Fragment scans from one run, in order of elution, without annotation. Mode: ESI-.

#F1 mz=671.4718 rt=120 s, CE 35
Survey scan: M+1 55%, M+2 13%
|Peak m/z|I(rel)|
|:---|:---|
|339.1981|1000|

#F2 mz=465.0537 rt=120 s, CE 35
|Peak m/z|I(rel)|
|:---|:---|
|117.9716|173|
|126.0006|212|
|133.9659|206|
|159.9940|216|
|225.0236|234|
|260.8717|323|
|327.2151|200|
|333.0992|203|
|338.8861|236|
|339.1980|274|
|358.9919|1000|
|377.0012|236|
|401.0378|261|
|439.2878|286|
|440.8727|199|
|458.5421|214|

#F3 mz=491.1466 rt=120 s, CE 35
|Peak m/z|I(rel)|
|:---|:---|
|100.9329|278|
|112.9848|50|
|115.9203|84|
|158.9745|189|
|170.2095|42|
|185.9744|43|
|186.9288|100|
|222.9859|48|
|254.9146|82|
|283.1090|374|
|284.1123|649|
|285.1148|472|
|305.2135|90|
|306.2173|53|
|306.7900|50|
|322.9017|56|
|331.2656|114|
|339.1982|1000|
|407.1870|88|
|407.9071|48|
|423.9426|52|
|445.3519|83|

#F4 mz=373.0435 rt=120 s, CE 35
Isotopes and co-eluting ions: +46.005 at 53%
|Peak m/z|I(rel)|
|:---|:---|
|76.0099|58|
|79.9567|111|
|100.9695|54|
|119.9585|52|
|183.8667|76|
|188.8592|56|
|305.2140|1000|
|351.7533|56|
|357.0123|192|
|373.0444|91|

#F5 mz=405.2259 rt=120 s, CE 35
|Peak m/z|I(rel)|
|:---|:---|
|87.0864|64|
|164.1602|72|
|166.8753|68|
|210.2020|57|
|313.0572|73|
|313.2552|137|
|331.2657|1000|
|337.2033|66|
|359.2609|86|

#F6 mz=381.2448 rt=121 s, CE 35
|Peak m/z|I(rel)|
|:---|:---|
|96.9595|1000|
|136.0600|182|
|148.9728|149|
|154.0746|160|
|181.8137|154|
|297.2413|316|
|302.0095|167|

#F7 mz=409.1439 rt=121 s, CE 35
|Peak m/z|I(rel)|
|:---|:---|
|210.1473|226|
|301.2166|208|
|325.1826|1000|
|341.0326|187|
|341.1954|700|

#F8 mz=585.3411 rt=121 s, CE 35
|Peak m/z|I(rel)|
|:---|:---|
|91.0214|166|
|112.9851|166|
|205.2446|126|
|223.0272|940|
|225.0064|807|
|239.0573|295|
|266.2721|124|
|266.9635|138|
|282.9947|122|
|299.0248|1000|
|357.0116|299|
|365.8122|122|
|367.2091|209|
|373.0437|296|
|411.8590|120|
|418.3410|129|
|443.3113|114|
|460.9559|116|
|585.3373|299|

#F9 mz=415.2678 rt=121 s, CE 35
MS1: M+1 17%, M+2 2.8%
|Peak m/z|I(rel)|
|:---|:---|
|83.9996|527|
|104.8821|511|
|132.8712|605|
|150.1158|498|
|152.9780|622|
|295.2277|1000|

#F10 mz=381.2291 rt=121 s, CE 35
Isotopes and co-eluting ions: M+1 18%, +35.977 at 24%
|Peak m/z|I(rel)|
|:---|:---|
|96.9594|181|
|176.9609|34|
|191.9071|35|
|279.2319|49|
|296.6764|36|
|297.2416|62|
|317.2102|46|
|381.2302|1000|

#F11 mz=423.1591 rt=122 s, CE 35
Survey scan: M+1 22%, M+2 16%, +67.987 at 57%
|Peak m/z|I(rel)|
|:---|:---|
|186.9284|146|
|254.9157|67|
|270.8903|41|
|339.1981|1000|
|351.2503|42|

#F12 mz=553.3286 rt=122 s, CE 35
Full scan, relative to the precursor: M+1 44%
|Peak m/z|I(rel)|
|:---|:---|
|76.9429|99|
|78.0507|121|
|86.1205|117|
|100.9330|792|
|112.9849|639|
|115.9199|303|
|147.8729|122|
|158.9747|1000|
|162.0487|116|
|189.8844|123|
|248.8978|154|
|248.9595|283|
|284.0994|155|
|290.0028|112|
|398.9849|130|

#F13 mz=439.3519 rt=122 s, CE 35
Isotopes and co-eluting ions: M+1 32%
|Peak m/z|I(rel)|
|:---|:---|
|89.1834|115|
|89.6671|109|
|90.7889|94|
|96.9593|129|
|105.7525|97|
|123.3210|104|
|128.5860|92|
|131.1750|115|
|173.4082|1000|
|430.7413|92|

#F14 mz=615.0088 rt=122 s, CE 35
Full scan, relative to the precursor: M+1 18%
|Peak m/z|I(rel)|
|:---|:---|
|104.9987|1000|
|174.9551|40|

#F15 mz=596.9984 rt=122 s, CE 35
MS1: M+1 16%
|Peak m/z|I(rel)|
|:---|:---|
|104.9987|704|
|152.9951|382|
|179.9705|223|
|281.2471|1000|
|297.2419|430|
|339.1973|485|
|340.6864|319|

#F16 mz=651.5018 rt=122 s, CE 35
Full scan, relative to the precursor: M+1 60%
|Peak m/z|I(rel)|
|:---|:---|
|87.0934|65|
|188.7738|63|
|196.1955|61|
|253.1508|74|
|263.1743|57|
|280.8545|63|
|318.9098|86|
|319.2290|1000|
|339.1983|98|
|537.1797|82|

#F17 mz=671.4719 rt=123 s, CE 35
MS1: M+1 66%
|Peak m/z|I(rel)|
|:---|:---|
|339.1982|1000|

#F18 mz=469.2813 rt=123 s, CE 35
|Peak m/z|I(rel)|
|:---|:---|
|70.0169|98|
|83.0773|118|
|96.9596|142|
|112.9850|808|
|248.8986|148|
|248.9591|323|
|302.3394|118|
|333.0715|245|
|339.1985|248|
|363.8016|110|
|423.1220|282|
|469.2819|1000|

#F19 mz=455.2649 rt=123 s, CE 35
|Peak m/z|I(rel)|
|:---|:---|
|319.2293|236|
|373.0109|106|
|387.2164|164|
|391.2323|1000|
|409.2431|742|
|450.9814|102|
|455.2661|281|

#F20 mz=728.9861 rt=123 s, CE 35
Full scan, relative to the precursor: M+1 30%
|Peak m/z|I(rel)|
|:---|:---|
|100.9336|1000|
|115.9208|470|
|135.9809|135|
|158.9756|800|
|186.8846|125|
|199.9200|137|

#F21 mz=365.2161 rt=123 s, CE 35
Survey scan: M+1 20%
|Peak m/z|I(rel)|
|:---|:---|
|105.0633|285|
|109.0841|291|
|112.9849|562|
|297.2422|1000|
|301.2155|451|
|319.2269|583|
|343.7601|325|
|355.1612|306|
|358.8734|272|

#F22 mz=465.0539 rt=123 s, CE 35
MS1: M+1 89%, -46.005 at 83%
|Peak m/z|I(rel)|
|:---|:---|
|98.9250|248|
|139.9940|203|
|158.8709|185|
|163.9605|205|
|260.8716|388|
|305.2692|219|
|311.2375|231|
|327.0198|245|
|339.1991|252|
|342.9597|383|
|358.9913|1000|
|401.0388|464|
|419.7987|216|

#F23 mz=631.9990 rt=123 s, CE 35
|Peak m/z|I(rel)|
|:---|:---|
|98.0097|553|
|161.8526|511|
|299.2565|1000|
|386.7932|590|
|507.0495|543|

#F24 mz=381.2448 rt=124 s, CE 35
|Peak m/z|I(rel)|
|:---|:---|
|96.9595|257|
|127.9255|81|
|239.0737|81|
|368.1842|69|
|381.2458|1000|

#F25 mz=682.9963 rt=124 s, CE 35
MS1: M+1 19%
|Peak m/z|I(rel)|
|:---|:---|
|100.9332|150|
|112.9848|1000|
|115.1510|142|
|174.1715|161|
|357.7738|133|
|526.4733|150|
|604.0207|167|

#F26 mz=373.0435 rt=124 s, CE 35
|Peak m/z|I(rel)|
|:---|:---|
|64.8987|93|
|69.0507|90|
|79.9568|128|
|108.9146|94|
|238.8040|106|
|240.8299|92|
|245.7726|114|
|305.2139|1000|
|357.0117|177|

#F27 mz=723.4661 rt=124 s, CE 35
|Peak m/z|I(rel)|
|:---|:---|
|146.1550|352|
|180.0294|393|
|183.8497|345|
|258.7855|483|
|288.3309|370|
|319.2312|1000|
|470.3146|385|
|723.4711|844|

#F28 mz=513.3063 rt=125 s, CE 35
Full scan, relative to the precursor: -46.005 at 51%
|Peak m/z|I(rel)|
|:---|:---|
|140.9945|149|
|146.1197|138|
|220.7665|131|
|221.9284|138|
|230.2173|133|
|236.1610|135|
|285.1903|135|
|305.3229|144|
|513.3084|1000|

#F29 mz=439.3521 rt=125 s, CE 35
|Peak m/z|I(rel)|
|:---|:---|
|132.9549|907|
|152.0281|864|
|285.1380|883|
|299.0284|996|
|305.2263|968|
|356.8234|1000|
|364.2775|850|

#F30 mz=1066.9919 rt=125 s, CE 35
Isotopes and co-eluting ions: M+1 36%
|Peak m/z|I(rel)|
|:---|:---|
|111.0083|462|
|123.8963|396|
|150.0804|488|
|154.9974|1000|
|159.8265|426|
|257.0618|582|
|269.2865|561|
|302.9859|549|
|390.0461|571|
|628.5917|660|
|715.5562|658|
|733.3506|618|
|832.3203|635|

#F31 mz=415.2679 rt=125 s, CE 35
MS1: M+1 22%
|Peak m/z|I(rel)|
|:---|:---|
|111.0351|1000|
|250.0900|915|
|347.2574|973|
|363.3013|919|

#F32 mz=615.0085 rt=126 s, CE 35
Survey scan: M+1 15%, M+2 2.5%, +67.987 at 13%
|Peak m/z|I(rel)|
|:---|:---|
|104.9987|1000|
|173.4031|199|
|173.4121|40|

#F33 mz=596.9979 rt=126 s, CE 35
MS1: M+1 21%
|Peak m/z|I(rel)|
|:---|:---|
|84.1089|266|
|104.9987|755|
|112.9848|277|
|241.0109|468|
|281.2472|1000|
|297.2417|499|

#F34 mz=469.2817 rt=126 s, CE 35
|Peak m/z|I(rel)|
|:---|:---|
|79.0434|106|
|112.9849|737|
|225.8329|102|
|243.1760|86|
|248.8984|213|
|248.9589|331|
|276.9602|110|
|291.3628|92|
|326.1086|96|
|329.2230|100|
|333.0714|189|
|372.1818|126|
|423.1226|243|
|423.7333|112|
|456.6560|115|
|466.9285|106|
|469.2818|1000|

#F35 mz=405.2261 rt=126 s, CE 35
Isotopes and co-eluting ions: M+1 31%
|Peak m/z|I(rel)|
|:---|:---|
|147.1293|53|
|150.9709|51|
|226.9132|53|
|313.2565|82|
|331.2656|1000|

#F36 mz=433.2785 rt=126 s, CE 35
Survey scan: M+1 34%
|Peak m/z|I(rel)|
|:---|:---|
|99.0680|940|
|101.0117|757|
|112.9851|1000|
|264.7958|788|
|293.0955|857|
|327.0212|924|

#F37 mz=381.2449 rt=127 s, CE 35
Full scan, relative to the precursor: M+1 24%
|Peak m/z|I(rel)|
|:---|:---|
|76.9372|168|
|87.9457|124|
|93.9517|126|
|102.9058|121|
|245.8467|125|
|359.7184|133|
|381.2447|1000|

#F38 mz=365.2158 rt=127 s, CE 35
|Peak m/z|I(rel)|
|:---|:---|
|77.9274|250|
|87.0113|261|
|97.0844|216|
|106.9497|232|
|160.9306|277|
|211.0385|245|
|279.0235|281|
|283.1652|246|
|297.2421|1000|
|326.2693|253|

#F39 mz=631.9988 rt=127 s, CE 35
|Peak m/z|I(rel)|
|:---|:---|
|121.9235|627|
|126.9797|633|
|129.9239|676|
|208.9978|557|
|299.2570|1000|
|330.8389|646|
|421.2606|641|
|546.2558|598|

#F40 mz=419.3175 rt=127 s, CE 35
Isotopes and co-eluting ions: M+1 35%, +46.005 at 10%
|Peak m/z|I(rel)|
|:---|:---|
|79.0771|164|
|87.1020|165|
|89.0238|1000|
|101.1153|148|
|109.9677|159|
|221.0837|149|
|357.2810|378|
|373.1060|184|
|375.2718|467|

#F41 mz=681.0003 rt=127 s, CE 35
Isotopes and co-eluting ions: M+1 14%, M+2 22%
|Peak m/z|I(rel)|
|:---|:---|
|84.9900|1000|
|170.9899|254|
|255.9891|42|
|376.7535|45|
|403.4255|52|
|438.8562|49|
|485.1755|43|

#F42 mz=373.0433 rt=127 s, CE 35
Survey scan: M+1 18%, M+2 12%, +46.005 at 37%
|Peak m/z|I(rel)|
|:---|:---|
|82.4249|180|
|105.7101|202|
|123.3053|210|
|171.5010|179|
|173.4016|1000|
|173.4112|758|
|202.5285|172|
|207.2089|220|
|305.2139|670|
|357.0120|437|

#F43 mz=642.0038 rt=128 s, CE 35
|Peak m/z|I(rel)|
|:---|:---|
|122.9266|375|
|124.0915|408|
|182.8859|348|
|463.2721|1000|
|505.3188|607|
|595.3694|590|
|633.2509|400|

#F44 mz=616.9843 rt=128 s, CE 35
|Peak m/z|I(rel)|
|:---|:---|
|84.9900|583|
|170.9899|121|
|172.8012|116|
|235.0468|98|
|254.1219|84|
|260.8727|118|
|278.1396|95|
|310.2089|92|
|329.9509|97|
|375.2378|150|
|418.7121|83|
|433.3055|90|
|458.4228|83|
|459.0981|103|
|462.2857|146|
|480.2950|1000|
|481.2982|343|
|557.9240|99|
|570.3454|716|
|571.3469|248|

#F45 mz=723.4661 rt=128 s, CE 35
|Peak m/z|I(rel)|
|:---|:---|
|153.1858|263|
|156.9994|210|
|179.1086|207|
|319.2317|1000|
|403.7720|254|
|467.7733|212|
|498.8151|253|
|503.4639|257|
|509.7039|271|
|531.1318|226|
|723.4697|267|

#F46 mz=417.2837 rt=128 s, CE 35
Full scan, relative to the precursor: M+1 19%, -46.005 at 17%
|Peak m/z|I(rel)|
|:---|:---|
|94.9102|236|
|112.9849|1000|
|135.1166|217|
|137.9339|238|
|158.0784|213|
|164.8420|226|
|190.1094|215|
|202.9449|224|
|258.7695|207|

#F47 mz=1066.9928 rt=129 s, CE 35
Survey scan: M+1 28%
|Peak m/z|I(rel)|
|:---|:---|
|134.0395|345|
|154.9976|1000|
|177.1523|391|
|258.2727|512|
|393.2405|394|
|556.1364|489|
|600.9927|593|

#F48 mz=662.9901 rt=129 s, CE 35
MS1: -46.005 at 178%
|Peak m/z|I(rel)|
|:---|:---|
|84.9900|1000|
|84.9928|230|
|113.8760|209|
|115.8596|232|
|169.0330|238|
|522.4148|256|
|613.0131|267|

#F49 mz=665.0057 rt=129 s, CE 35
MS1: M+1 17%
|Peak m/z|I(rel)|
|:---|:---|
|84.9899|755|
|87.0082|1000|
|154.9958|359|
|173.0062|725|
|199.8383|283|
|201.1122|399|
|251.2242|311|
|451.6729|301|

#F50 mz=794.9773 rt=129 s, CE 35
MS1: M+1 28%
|Peak m/z|I(rel)|
|:---|:---|
|89.9978|171|
|91.9551|188|
|97.1251|213|
|98.1160|227|
|98.9760|189|
|100.0484|211|
|100.9328|1000|
|103.8806|201|
|103.9475|210|
|115.9200|568|
|158.9745|976|
|190.0984|379|
|190.2463|328|
|423.4950|350|

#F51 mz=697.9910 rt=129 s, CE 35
|Peak m/z|I(rel)|
|:---|:---|
|98.9314|855|
|182.0382|1000|
|282.9449|936|
|421.1046|935|
|461.7550|938|

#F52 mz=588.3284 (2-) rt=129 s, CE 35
|Peak m/z|I(rel)|
|:---|:---|
|147.2964|102|
|147.3059|128|
|147.3158|194|
|147.3248|91|
|147.3335|69|
|165.7063|48|
|173.4020|244|
|173.4115|121|
|192.7239|50|
|224.0680|90|
|238.4360|55|
|259.2427|69|
|303.2310|722|
|466.7917|56|
|528.3073|1000|
|542.5989|64|
|563.6885|54|
|588.3310|86|
|604.7222|63|
|622.8315|59|
|641.8530|62|
|1018.5692|54|

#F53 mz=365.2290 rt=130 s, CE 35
|Peak m/z|I(rel)|
|:---|:---|
|181.0019|386|
|186.2401|310|
|209.7618|332|
|215.7649|276|
|232.0774|369|
|297.2420|824|
|365.2341|1000|

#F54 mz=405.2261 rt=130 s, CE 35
|Peak m/z|I(rel)|
|:---|:---|
|74.0844|43|
|163.1598|46|
|188.0349|52|
|198.0302|48|
|229.9735|53|
|313.2557|71|
|331.2657|1000|
|337.0070|44|
|347.6864|58|
|359.2608|69|

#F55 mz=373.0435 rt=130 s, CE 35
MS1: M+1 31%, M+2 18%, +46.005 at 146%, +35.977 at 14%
|Peak m/z|I(rel)|
|:---|:---|
|114.9270|178|
|116.1326|183|
|174.9553|301|
|217.1848|215|
|225.0062|525|
|244.9502|216|
|272.9992|199|
|336.0719|188|
|354.3933|208|
|357.0129|1000|
|358.9908|340|

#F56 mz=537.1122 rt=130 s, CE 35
|Peak m/z|I(rel)|
|:---|:---|
|89.0239|150|
|95.0567|129|
|112.1491|137|
|112.9849|1000|
|123.8485|126|
|127.0062|132|
|223.0271|954|
|239.0574|218|
|247.2837|138|
|248.8983|296|
|248.9594|632|
|281.2478|185|
|359.0955|159|
|365.0556|142|
|378.3931|148|
|441.7779|139|

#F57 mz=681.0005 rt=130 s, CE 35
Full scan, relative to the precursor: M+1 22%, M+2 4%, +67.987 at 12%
|Peak m/z|I(rel)|
|:---|:---|
|84.9899|1000|
|170.9899|345|

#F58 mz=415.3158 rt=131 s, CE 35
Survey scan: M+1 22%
|Peak m/z|I(rel)|
|:---|:---|
|97.9068|778|
|107.1478|749|
|240.9376|864|
|257.3213|879|
|284.9176|1000|
|287.8493|849|

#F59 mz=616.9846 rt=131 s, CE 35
|Peak m/z|I(rel)|
|:---|:---|
|84.9901|722|
|112.0817|76|
|154.0884|80|
|211.2083|74|
|222.8181|86|
|235.0427|74|
|296.7141|75|
|330.6727|73|
|375.2371|174|
|384.4720|78|
|440.3493|81|
|462.2850|143|
|480.2950|1000|
|481.2971|304|
|570.3452|526|

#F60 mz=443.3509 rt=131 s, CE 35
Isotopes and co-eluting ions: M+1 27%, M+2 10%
|Peak m/z|I(rel)|
|:---|:---|
|102.9562|35|
|174.8073|30|
|352.2623|38|
|428.7423|37|
|443.3510|1000|

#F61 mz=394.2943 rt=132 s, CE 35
|Peak m/z|I(rel)|
|:---|:---|
|63.7326|167|
|87.0694|154|
|103.2074|178|
|123.7769|171|
|173.4023|1000|
|173.4117|412|
|193.0926|158|
|250.8668|187|

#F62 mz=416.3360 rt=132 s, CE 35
|Peak m/z|I(rel)|
|:---|:---|
|67.2469|131|
|67.4908|124|
|72.6561|142|
|74.2013|122|
|80.1373|131|
|80.7947|137|
|84.0085|416|
|100.9329|177|
|103.4606|140|
|109.1520|140|
|110.4677|122|
|115.6697|142|
|118.5627|126|
|162.2771|142|
|173.4082|1000|
|202.3790|144|
|328.5122|137|
|354.3288|135|

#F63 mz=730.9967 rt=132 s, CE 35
|Peak m/z|I(rel)|
|:---|:---|
|100.9338|102|
|103.8542|92|
|107.9806|77|
|117.0211|75|
|134.9875|1000|
|136.9172|85|
|213.2176|87|
|220.9873|120|
|310.7350|84|
|462.2875|326|
|552.3395|234|
|594.3846|251|
|684.4366|245|

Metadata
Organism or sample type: Homo sapiens
Mass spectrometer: Obitrap ID-X Tribrid
Study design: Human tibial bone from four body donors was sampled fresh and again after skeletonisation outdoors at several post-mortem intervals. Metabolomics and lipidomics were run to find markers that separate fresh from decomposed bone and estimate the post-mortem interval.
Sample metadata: method: HILIC, negative ESI, metabolomics; time: 2-10 days (fresh, pre-placement); clinical group: deceased body donor; material: tibial bone; decomposition stage: Fresh
Project: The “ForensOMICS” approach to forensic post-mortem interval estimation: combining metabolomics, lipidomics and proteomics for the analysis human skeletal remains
